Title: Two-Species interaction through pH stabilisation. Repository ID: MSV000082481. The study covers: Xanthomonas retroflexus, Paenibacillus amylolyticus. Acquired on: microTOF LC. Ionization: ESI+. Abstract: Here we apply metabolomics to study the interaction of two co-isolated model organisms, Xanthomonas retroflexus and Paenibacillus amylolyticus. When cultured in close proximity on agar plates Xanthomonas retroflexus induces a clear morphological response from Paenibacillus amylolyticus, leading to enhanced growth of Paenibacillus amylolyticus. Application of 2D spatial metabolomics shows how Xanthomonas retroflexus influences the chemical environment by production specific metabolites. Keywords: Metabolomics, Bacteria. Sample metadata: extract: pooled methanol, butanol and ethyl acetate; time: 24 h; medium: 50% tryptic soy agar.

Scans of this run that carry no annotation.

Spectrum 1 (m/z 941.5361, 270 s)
292.1380:100 421.1751:69 136.0943:43 181.1130:33 441.3105:31 231.1815:24 211.1588:22 169.1485:21 275.1128:20 293.1387:18 422.1744:16 197.1423:15 258.1162:15 324.2372:15 183.1644:15 730.3796:12 730.9552:11 310.2193:11

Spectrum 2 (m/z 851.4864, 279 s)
437.2089:100 409.2149:57 231.1841:56 338.1431:51 169.1507:45 211.1584:34 550.2905:28 441.3123:27 438.2122:24 183.1649:20 410.2198:16 324.2364:15 197.1432:14 607.3128:14 615.8751:11 461.2762:11 339.1456:11 510.8069:9

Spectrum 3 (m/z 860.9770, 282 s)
437.2081:100 338.1426:68 169.1508:67 231.1828:63 409.2133:61 441.3097:43 211.1574:39 550.2891:34 183.1636:34 500.2914:30 649.8191:23 324.2388:22 438.2094:21 754.8876:20 197.1418:20 755.3905:19 607.3089:14 410.2232:14

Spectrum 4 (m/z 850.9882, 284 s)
437.2065:100 409.2134:62 231.1823:54 338.1430:54 169.1504:41 211.1588:35 441.3108:33 324.2364:25 438.2105:23 550.2897:22 183.1636:20 410.2196:19 339.1425:13 197.1423:13 461.2722:12 607.3071:10 442.3169:9 615.8685:8

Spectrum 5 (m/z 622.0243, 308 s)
622.0292:100 540.0084:17 558.0140:6 477.9884:5 413.9840:5 475.9988:5 393.9748:4 331.9600:4 290.9345:4 455.9876:4 541.0054:3 415.9797:3 289.9541:3 351.9689:2 245.9417:2 352.9517:2 287.9586:2 457.9790:2

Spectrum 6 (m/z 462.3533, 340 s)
362.2749:100 462.3584:68 219.1868:40 266.1859:32 363.2785:26 322.2454:14 220.1897:12 210.1266:8 102.1131:7 267.1878:6 306.2196:5

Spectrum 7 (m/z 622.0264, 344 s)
622.0303:100 540.0103:16 477.9957:8 558.0196:6 393.9747:6 475.9968:5 415.9833:4 455.9936:3 413.9805:3 331.9612:3 351.9640:2 291.9537:2 373.9660:2 541.0134:2 274.9390:2 290.9402:2 269.9478:2 457.9875:2

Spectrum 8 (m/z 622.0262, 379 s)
622.0319:100 540.0088:21 477.9932:9 475.9971:5 558.0192:5 455.9922:4 413.9770:4 331.9605:4 393.9801:3 351.9711:2 267.9520:2 541.0144:2 415.9756:2 373.9745:2 291.9524:2 290.9334:2 289.9494:2

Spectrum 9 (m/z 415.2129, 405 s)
133.0850:100 134.0874:12 105.0911:12 123.0992:3 151.0887:3 107.1057:3

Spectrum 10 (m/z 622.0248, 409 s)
622.0283:100 540.0060:19 477.9911:8 455.9873:6 558.0159:6 393.9746:5 331.9599:4 475.9938:4 413.9826:3 541.0083:3 411.9809:3 287.9551:3 289.9540:2 351.9700:2 373.9723:2 352.9546:2

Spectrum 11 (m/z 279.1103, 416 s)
167.1018:100 178.0934:85 195.0939:83 177.0852:54 179.0992:34 205.0854:30 152.0793:30 194.0853:26 223.0892:25 165.0876:25 166.0941:20 196.0991:19 176.0782:12 168.1039:11 105.0539:8 224.0918:8 206.0912:7 153.0811:4

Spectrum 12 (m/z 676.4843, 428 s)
535.4743:100 536.4771:40 237.2327:11 280.2726:10 537.4805:9 268.2735:9 299.2687:9 311.2679:7 269.2745:4
